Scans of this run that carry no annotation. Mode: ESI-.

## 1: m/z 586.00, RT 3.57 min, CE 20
[255.22;66, 268.96;73, 289.05;22, 304.05;63, 309.10;39, 346.96;22, 354.04;34, 372.98;24, 375.91;29, 393.97;34, 396.24;22, 400.06;24, 402.03;78, 411.95;29, 416.96;29, 419.86;39, 422.02;49, 441.89;54, 445.90;39, 454.03;66, 457.94;24, 461.92;63, 466.70;44, 525.86;22, 545.84;37, 565.96;24, 568.09;37, 585.98;100]

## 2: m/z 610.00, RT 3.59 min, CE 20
[172.14;31, 292.96;16, 300.09;22, 305.02;60, 312.94;48, 315.00;15, 328.12;23, 332.99;72, 334.90;22, 351.05;20, 358.90;26, 359.99;32, 374.94;37, 389.01;20, 397.87;22, 401.96;19, 418.93;30, 438.01;30, 441.92;17, 445.90;25, 489.91;16, 525.88;19, 529.86;27, 549.91;37, 569.99;33, 589.86;33, 609.92;100, 610.18;16]

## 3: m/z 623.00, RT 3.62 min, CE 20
[334.99;17, 347.09;27, 349.03;17, 351.02;14, 353.00;10, 373.01;17, 375.01;15, 378.95;20, 390.91;16, 392.95;17, 395.01;16, 398.95;15, 411.03;10, 418.90;26, 430.88;10, 432.96;14, 435.00;10, 436.98;15, 438.91;29, 442.87;16, 454.93;16, 458.95;14, 502.91;13, 522.95;14, 562.89;14, 582.89;23, 602.97;20, 622.93;100]

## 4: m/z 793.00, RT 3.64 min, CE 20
[307.00;46, 314.98;26, 382.97;27, 430.90;25, 454.98;25, 495.02;25, 500.91;24, 502.85;20, 508.90;23, 525.11;25, 528.89;34, 535.01;22, 542.90;23, 544.91;35, 548.96;31, 568.95;31, 578.90;31, 588.90;36, 600.97;58, 606.95;25, 608.92;60, 628.93;37, 652.94;76, 692.89;20, 732.83;28, 754.84;20, 772.85;27, 792.88;100]

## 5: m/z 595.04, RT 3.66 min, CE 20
[302.96;14, 307.01;38, 316.99;34, 323.03;21, 339.02;21, 341.01;19, 344.95;14, 347.15;18, 350.97;15, 364.91;22, 366.98;17, 370.96;15, 390.92;38, 403.00;15, 408.99;20, 410.92;36, 430.92;66, 434.97;20, 448.93;17, 450.89;25, 452.95;20, 474.90;21, 494.95;28, 514.92;21, 534.90;31, 555.09;18, 574.94;59, 594.91;100]

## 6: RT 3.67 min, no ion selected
[410.00;100]

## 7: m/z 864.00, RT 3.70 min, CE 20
[299.06;64, 320.93;25, 363.92;36, 365.15;21, 404.05;32, 406.83;21, 434.88;29, 439.02;29, 444.92;18, 461.91;20, 466.90;71, 491.85;23, 495.05;16, 496.48;18, 506.90;21, 519.95;32, 535.81;12, 548.06;27, 556.10;16, 559.88;21, 561.95;38, 579.99;50, 593.92;18, 600.05;43, 615.85;21, 639.85;32, 763.85;21, 863.88;100]

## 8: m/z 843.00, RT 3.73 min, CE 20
[335.12;38, 337.01;29, 353.00;40, 360.99;29, 362.95;29, 371.02;29, 379.04;29, 410.95;32, 426.99;42, 464.94;31, 478.95;33, 496.87;31, 503.03;64, 508.94;34, 518.93;37, 528.90;34, 558.97;70, 574.97;44, 576.90;29, 594.90;39, 598.88;33, 618.90;68, 638.91;64, 658.91;72, 660.87;41, 804.86;29, 822.86;59, 842.80;100]

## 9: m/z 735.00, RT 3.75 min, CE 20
[329.03;18, 334.94;18, 354.88;15, 376.95;21, 392.97;26, 406.90;21, 416.88;17, 430.94;32, 432.95;33, 442.94;22, 446.95;15, 452.88;22, 470.95;21, 487.00;23, 526.90;29, 530.86;20, 548.87;22, 570.94;32, 586.88;17, 588.88;26, 614.92;21, 630.92;22, 634.85;25, 651.00;28, 674.94;22, 714.85;32, 716.99;24, 734.92;100]

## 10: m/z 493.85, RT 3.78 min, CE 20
[172.10;46, 209.10;12, 217.03;20, 236.99;35, 306.12;41, 307.95;27, 315.20;21, 319.90;16, 320.60;27, 325.98;24, 328.13;12, 330.02;72, 340.50;12, 348.05;33, 349.99;45, 354.10;15, 369.99;32, 374.00;18, 385.95;12, 387.98;24, 393.94;25, 413.89;41, 433.96;43, 445.98;14, 453.93;57, 473.89;36, 493.93;100, 494.20;39]

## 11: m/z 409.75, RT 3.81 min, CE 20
[131.02;100, 133.02;20, 147.11;7, 153.05;18, 172.11;6, 177.09;6, 195.02;19, 214.19;5, 237.01;15, 245.98;7, 305.91;16, 310.02;17, 312.90;6, 313.89;6, 314.16;10, 322.08;9, 325.12;6, 326.01;10, 329.97;13, 345.93;12, 347.16;14, 350.00;9, 366.05;8, 369.95;20, 374.05;8, 389.99;24, 391.97;6, 409.95;84]

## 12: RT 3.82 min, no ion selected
[413.40;100, 525.60;100]

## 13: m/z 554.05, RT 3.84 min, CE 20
[317.00;19, 322.05;24, 325.86;19, 326.17;43, 337.99;23, 339.07;35, 339.96;20, 348.05;30, 362.09;37, 368.00;35, 370.01;41, 380.88;26, 387.92;21, 389.94;50, 391.98;19, 418.08;33, 429.97;23, 433.94;24, 438.90;21, 461.75;34, 473.87;42, 493.85;55, 494.03;40, 494.45;21, 513.94;49, 535.99;56, 553.94;100, 554.22;21]

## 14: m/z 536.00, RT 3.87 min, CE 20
[197.05;9, 239.01;16, 251.21;12, 272.09;9, 301.20;9, 322.95;9, 324.00;9, 347.94;21, 350.02;8, 351.99;9, 358.04;11, 362.95;11, 369.92;17, 389.91;9, 391.98;24, 411.92;15, 431.97;12, 435.89;16, 455.92;34, 471.96;12, 475.91;19, 495.91;26, 500.02;23, 507.89;10, 515.90;25, 517.93;14, 519.00;9, 535.99;100]

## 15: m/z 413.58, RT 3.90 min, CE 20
[130.99;11, 157.03;18, 159.02;7, 169.00;8, 172.19;8, 177.06;13, 181.04;10, 223.01;6, 225.15;7, 241.01;6, 273.08;6, 305.95;7, 310.01;6, 313.99;7, 314.85;7, 325.00;7, 330.05;8, 334.03;13, 345.82;12, 349.96;8, 353.94;28, 354.52;7, 367.31;8, 373.90;28, 394.00;8, 395.98;9, 413.27;7, 413.84;100]

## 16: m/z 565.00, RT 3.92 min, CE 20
[266.99;12, 286.97;21, 305.00;14, 306.92;16, 318.97;11, 334.89;15, 341.00;23, 348.98;17, 352.94;20, 356.96;19, 358.98;17, 360.97;29, 364.95;13, 378.92;14, 380.96;41, 400.94;42, 402.92;15, 420.93;17, 424.92;16, 440.93;24, 464.93;22, 484.91;27, 504.93;38, 519.12;18, 524.87;14, 544.92;23, 546.90;21, 564.90;100]

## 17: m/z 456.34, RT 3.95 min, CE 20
[118.15;13, 157.04;21, 159.00;19, 179.00;32, 181.05;33, 199.02;22, 219.04;18, 284.25;19, 301.02;18, 308.98;29, 311.95;27, 312.94;30, 320.97;20, 340.95;23, 351.97;14, 352.92;36, 368.96;23, 375.95;35, 376.90;27, 390.94;19, 395.98;31, 396.93;38, 410.20;14, 415.93;35, 417.01;42, 435.87;29, 436.91;41, 455.95;100]

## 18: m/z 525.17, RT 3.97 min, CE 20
[300.99;11, 306.97;10, 313.06;18, 318.95;16, 320.99;14, 322.99;10, 325.07;13, 333.56;12, 337.02;14, 340.96;34, 358.95;10, 360.95;26, 376.95;17, 378.94;14, 380.95;29, 384.96;12, 400.97;22, 404.99;16, 416.92;13, 418.89;11, 420.93;18, 424.90;30, 436.93;13, 444.97;33, 464.91;40, 484.90;39, 504.89;24, 524.93;100]

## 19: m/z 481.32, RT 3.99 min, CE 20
[255.30;10, 256.22;13, 284.34;6, 296.97;7, 309.02;7, 313.00;9, 317.01;28, 318.98;7, 323.01;8, 328.97;13, 335.01;10, 337.04;26, 339.00;13, 340.95;7, 355.00;16, 356.95;20, 361.01;13, 362.95;6, 370.96;6, 375.01;11, 376.95;21, 380.93;21, 400.96;24, 420.90;22, 440.93;20, 460.92;27, 462.96;11, 480.94;100]

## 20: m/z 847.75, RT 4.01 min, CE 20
[339.92;22, 371.99;56, 377.80;83, 416.91;50, 426.98;11, 448.99;44, 451.04;22, 465.88;22, 495.02;11, 497.92;11, 503.96;44, 559.89;67, 561.90;44, 570.78;100, 590.90;67, 659.81;17]

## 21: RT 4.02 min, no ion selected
[481.50;83, 524.29;100]

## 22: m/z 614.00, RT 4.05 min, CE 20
[297.98;7, 316.98;100, 326.01;6, 329.26;9, 333.08;6, 336.96;33, 342.01;8, 348.19;11, 349.98;8, 357.00;9, 379.95;8, 380.95;7, 389.95;7, 400.01;10, 403.94;8, 421.92;9, 427.89;6, 429.97;9, 441.11;12, 447.90;8, 449.92;14, 469.98;12, 513.90;7, 533.91;8, 553.98;14, 593.91;19, 613.90;35, 614.19;32]

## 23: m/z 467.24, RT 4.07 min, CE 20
[283.02;6, 293.13;16, 294.16;8, 301.10;9, 302.96;23, 305.09;9, 311.01;8, 322.99;26, 331.10;9, 335.00;6, 338.98;10, 341.01;11, 342.98;17, 345.14;7, 347.00;12, 358.96;10, 362.98;11, 365.09;6, 366.96;10, 374.70;6, 382.91;7, 386.96;8, 387.15;9, 406.89;24, 420.99;6, 426.90;30, 446.92;27, 466.92;100]

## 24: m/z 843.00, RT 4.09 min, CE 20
[305.05;39, 352.95;29, 371.04;24, 388.98;40, 405.02;25, 418.96;34, 448.88;35, 456.94;37, 494.96;36, 511.00;42, 558.93;36, 578.91;28, 598.96;49, 618.90;36, 620.92;26, 638.94;39, 656.90;27, 658.89;72, 661.03;27, 678.91;25, 682.86;42, 700.90;26, 738.94;39, 742.89;25, 762.81;30, 822.88;68, 824.89;35, 842.88;100]

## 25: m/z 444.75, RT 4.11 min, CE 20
[172.12;4, 255.20;9, 281.00;4, 291.03;6, 296.98;7, 298.98;6, 301.03;25, 312.95;5, 316.98;10, 318.95;15, 320.97;11, 323.01;7, 324.93;10, 336.96;7, 339.00;6, 341.00;21, 345.14;5, 356.98;7, 363.11;9, 364.97;29, 376.93;6, 379.03;6, 380.97;6, 384.95;30, 396.90;5, 404.97;33, 424.93;35, 444.93;100]

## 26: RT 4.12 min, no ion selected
[456.25;100, 480.71;38, 524.29;75]

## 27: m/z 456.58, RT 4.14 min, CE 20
[247.18;7, 283.09;8, 284.52;6, 302.95;7, 304.96;13, 307.19;8, 308.95;9, 311.00;13, 313.00;19, 313.30;9, 317.14;10, 318.99;5, 331.09;8, 332.97;17, 337.03;12, 348.95;11, 353.03;10, 356.95;23, 370.16;8, 376.97;37, 388.94;9, 390.96;10, 396.96;42, 398.92;7, 416.91;55, 436.95;45, 437.48;7, 456.91;100]

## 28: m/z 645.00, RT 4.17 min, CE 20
[300.93;16, 304.10;18, 317.04;17, 369.01;18, 376.95;16, 398.94;22, 400.97;16, 422.93;17, 424.93;12, 430.95;13, 452.95;16, 454.92;18, 457.04;50, 458.92;23, 460.91;18, 461.70;21, 484.90;16, 498.93;13, 500.97;42, 504.98;29, 520.86;16, 524.94;26, 544.94;24, 564.92;26, 584.88;32, 604.91;20, 624.92;61, 644.90;100]

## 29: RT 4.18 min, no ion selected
[481.07;92, 490.60;25, 524.00;75, 552.50;100, 560.67;58]

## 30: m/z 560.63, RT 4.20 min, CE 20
[298.92;9, 312.99;10, 317.05;12, 318.99;9, 331.06;21, 336.97;20, 346.14;70, 346.70;11, 351.00;20, 356.97;25, 376.98;32, 378.98;14, 382.97;12, 391.01;9, 396.92;30, 412.99;9, 416.92;16, 420.93;9, 436.99;13, 440.91;18, 450.91;11, 452.97;10, 460.91;23, 480.95;30, 500.89;29, 520.87;32, 540.88;52, 560.89;100]

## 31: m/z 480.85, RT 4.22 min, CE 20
[256.37;13, 284.30;19, 302.93;12, 306.95;15, 307.12;11, 309.00;10, 315.00;13, 317.08;26, 326.98;12, 334.98;12, 336.97;31, 338.92;11, 341.00;12, 349.03;12, 354.95;18, 357.04;31, 361.04;12, 373.05;25, 374.92;15, 376.92;28, 380.91;21, 392.92;15, 400.96;33, 414.92;16, 420.99;48, 440.90;35, 460.92;47, 480.94;100]

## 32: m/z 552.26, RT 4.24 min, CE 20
[172.19;43, 229.25;18, 232.99;29, 236.96;18, 267.21;31, 283.26;100, 302.94;18, 336.99;19, 362.90;27, 367.94;35, 368.98;30, 379.01;43, 404.02;29, 405.95;19, 407.90;18, 411.92;41, 427.88;21, 431.89;33, 443.90;26, 447.91;18, 451.92;25, 471.91;40, 492.22;82, 511.91;36, 531.94;62, 532.95;18, 551.92;77, 552.56;20]

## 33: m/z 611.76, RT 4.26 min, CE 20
[319.20;33, 326.95;18, 330.08;20, 352.98;20, 369.88;17, 378.16;52, 381.95;20, 390.00;20, 401.95;20, 405.99;22, 407.95;26, 412.65;16, 422.90;16, 426.01;16, 426.90;26, 447.90;29, 451.88;53, 467.85;24, 471.93;32, 473.86;26, 486.19;30, 491.90;34, 512.00;32, 528.89;28, 531.99;59, 551.91;46, 591.94;48, 611.94;100]

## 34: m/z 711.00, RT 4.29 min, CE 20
[333.02;30, 414.96;24, 430.98;24, 446.97;33, 448.94;25, 458.95;27, 466.90;25, 474.89;25, 486.95;38, 490.86;22, 498.97;24, 502.95;32, 504.94;27, 506.97;30, 510.92;29, 526.96;37, 530.97;31, 542.93;25, 546.94;50, 550.93;35, 590.92;49, 610.91;55, 630.85;34, 650.90;41, 670.92;92, 690.88;84, 692.94;40, 710.90;100]

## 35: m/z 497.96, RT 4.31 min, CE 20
[304.95;6, 306.06;10, 310.04;9, 312.32;11, 314.01;7, 317.95;6, 325.18;100, 325.80;11, 332.01;11, 333.97;8, 338.75;6, 352.26;17, 353.97;11, 358.02;7, 370.05;11, 371.92;8, 373.98;5, 377.98;8, 393.95;6, 397.93;6, 407.99;6, 417.92;16, 431.89;8, 437.91;16, 438.22;6, 457.93;19, 477.94;24, 497.97;68]

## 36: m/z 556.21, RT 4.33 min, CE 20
[172.13;20, 231.04;16, 258.95;15, 281.22;20, 298.96;32, 315.05;18, 324.99;32, 326.06;30, 328.01;23, 340.20;26, 350.05;16, 358.02;18, 359.99;18, 388.00;34, 391.96;62, 410.11;15, 412.00;30, 414.20;15, 415.96;20, 435.96;22, 449.94;17, 451.88;26, 456.07;22, 475.91;65, 515.89;28, 535.94;49, 555.90;100, 556.55;25]

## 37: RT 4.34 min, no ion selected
[465.75;100, 476.00;80]

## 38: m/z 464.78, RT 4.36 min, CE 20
[193.05;12, 298.95;11, 300.96;44, 311.02;12, 315.00;10, 317.02;11, 318.93;11, 321.02;31, 324.98;25, 337.00;17, 339.04;23, 341.00;34, 344.99;23, 356.95;20, 361.01;26, 364.96;37, 367.05;10, 376.99;10, 378.98;13, 380.94;11, 384.93;32, 396.90;14, 400.95;16, 404.98;55, 421.15;14, 424.95;54, 444.91;54, 464.91;100]

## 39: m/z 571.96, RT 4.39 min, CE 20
[152.95;51, 172.35;30, 205.21;49, 302.02;41, 303.24;67, 314.95;31, 318.95;29, 327.30;30, 344.06;50, 367.96;57, 379.94;49, 387.93;43, 390.95;30, 398.10;51, 398.98;49, 400.10;29, 411.94;27, 427.94;46, 431.90;27, 443.93;44, 451.90;76, 472.20;37, 503.79;27, 511.93;46, 531.89;100, 551.85;83, 571.94;99, 572.19;64]

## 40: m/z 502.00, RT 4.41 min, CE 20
[158.95;14, 194.05;6, 297.99;6, 302.04;8, 312.39;6, 318.00;14, 319.85;25, 326.02;26, 329.06;24, 332.93;8, 336.98;8, 337.99;10, 346.20;11, 358.05;16, 369.02;15, 378.12;20, 381.85;21, 401.94;26, 413.87;8, 415.88;8, 440.19;8, 441.90;18, 442.45;12, 457.93;8, 461.96;60, 481.90;38, 501.88;16, 502.18;100]

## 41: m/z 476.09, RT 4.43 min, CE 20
[137.02;4, 171.01;3, 196.06;6, 199.01;6, 214.12;12, 215.37;5, 219.01;5, 239.10;4, 240.15;3, 279.22;100, 279.72;5, 300.26;4, 303.25;8, 305.05;5, 319.96;3, 329.98;4, 340.28;4, 367.99;5, 372.10;3, 375.98;7, 385.95;3, 390.05;5, 395.92;5, 415.92;18, 435.95;11, 455.93;14, 475.92;23, 476.21;34]

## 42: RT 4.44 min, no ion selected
[400.29;11, 408.60;100, 480.17;33, 493.00;33, 510.36;19, 519.64;19, 551.67;52, 715.00;67]

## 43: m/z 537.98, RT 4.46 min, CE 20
[221.04;6, 224.11;11, 253.20;100, 309.99;8, 313.10;19, 322.05;12, 324.03;5, 331.95;11, 337.21;8, 349.96;9, 352.04;13, 353.96;11, 367.88;7, 374.03;15, 382.00;7, 391.88;5, 397.95;10, 411.96;7, 413.93;14, 417.91;14, 434.00;12, 437.93;10, 457.88;12, 478.13;34, 492.19;10, 497.94;14, 518.02;19, 537.92;52]

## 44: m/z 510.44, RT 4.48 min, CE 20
[233.03;46, 298.93;20, 301.09;20, 307.02;38, 319.00;21, 322.95;18, 326.91;33, 328.30;20, 337.22;100, 338.05;16, 338.96;22, 343.03;16, 346.96;26, 359.10;22, 366.94;37, 384.90;19, 386.94;22, 404.92;18, 406.05;23, 406.92;30, 410.93;52, 426.99;18, 430.91;49, 450.89;48, 470.90;50, 490.89;48, 510.13;86, 510.45;18]

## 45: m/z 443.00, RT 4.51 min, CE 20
[279.00;7, 294.96;4, 299.02;19, 300.97;7, 303.02;5, 315.03;7, 316.99;8, 318.99;12, 321.02;5, 322.99;12, 334.99;8, 336.98;4, 339.00;16, 341.02;5, 342.99;18, 352.85;14, 354.97;6, 356.97;7, 359.00;9, 362.98;21, 374.91;10, 382.98;22, 394.96;6, 397.15;5, 402.95;38, 422.94;40, 424.91;4, 442.92;100]

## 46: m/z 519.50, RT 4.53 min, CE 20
[110.14;27, 172.10;24, 299.17;23, 300.24;10, 315.11;22, 322.98;11, 328.08;24, 335.00;11, 336.00;19, 346.09;13, 356.03;26, 359.13;18, 372.98;24, 374.95;13, 376.01;10, 378.94;19, 398.95;17, 411.89;11, 413.04;19, 418.90;18, 420.05;14, 458.94;16, 473.24;100, 475.25;16, 479.96;36, 499.96;39, 501.10;23, 519.21;66]

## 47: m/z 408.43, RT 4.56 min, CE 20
[140.95;7, 193.00;10, 216.95;10, 265.03;8, 273.01;8, 276.97;20, 292.88;8, 294.91;24, 298.96;9, 301.04;11, 302.98;13, 304.97;100, 308.98;10, 312.89;17, 316.98;10, 318.11;11, 320.99;29, 322.95;34, 325.02;26, 327.99;8, 328.93;36, 336.85;9, 340.96;33, 348.96;33, 368.96;72, 388.96;71, 390.85;11, 408.18;68]

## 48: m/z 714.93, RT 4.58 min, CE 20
[322.94;21, 324.99;19, 351.06;23, 406.86;20, 414.92;20, 426.96;23, 431.00;32, 449.06;26, 450.90;38, 460.88;19, 464.92;20, 486.91;20, 490.89;33, 510.92;34, 528.89;30, 530.98;59, 534.93;19, 548.90;30, 550.86;26, 570.94;34, 574.94;41, 594.88;35, 614.95;40, 634.95;19, 654.89;39, 674.85;35, 694.93;36, 714.85;100]

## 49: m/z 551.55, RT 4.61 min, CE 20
[145.01;16, 205.07;27, 232.92;24, 305.95;21, 314.08;13, 333.00;20, 346.95;14, 347.99;15, 349.21;14, 365.15;13, 367.95;27, 379.91;21, 385.96;15, 387.90;15, 395.95;18, 407.94;25, 411.95;13, 417.14;15, 441.98;22, 451.93;29, 471.88;23, 491.99;27, 511.92;24, 531.86;14, 532.08;14, 551.23;35, 551.43;14, 551.93;100]

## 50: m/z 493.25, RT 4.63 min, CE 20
[298.99;10, 302.98;5, 305.07;7, 307.00;18, 309.08;7, 311.06;6, 313.08;7, 321.21;13, 329.01;9, 346.97;12, 348.94;8, 352.98;11, 364.96;16, 366.93;16, 368.91;18, 372.92;7, 382.90;5, 387.00;8, 389.00;9, 392.92;20, 404.94;6, 412.92;18, 424.95;6, 432.91;26, 452.93;12, 472.92;26, 474.95;10, 493.00;100]

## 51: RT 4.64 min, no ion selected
[450.60;26, 568.50;100]

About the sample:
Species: Mus musculus
Acquired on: ABI Sciex 5500 QTrap
Material: embryonic eye lens
Method: precursor scan 283, negative mode, C18
Genotype: Gpx4 knockout
Time: embryonic day 18.5
Sample: sample source: Eye lens tissue; chromatography: Reversed phase; Thermo Accucore C18 (100 x 4.6mm, 2um)
Data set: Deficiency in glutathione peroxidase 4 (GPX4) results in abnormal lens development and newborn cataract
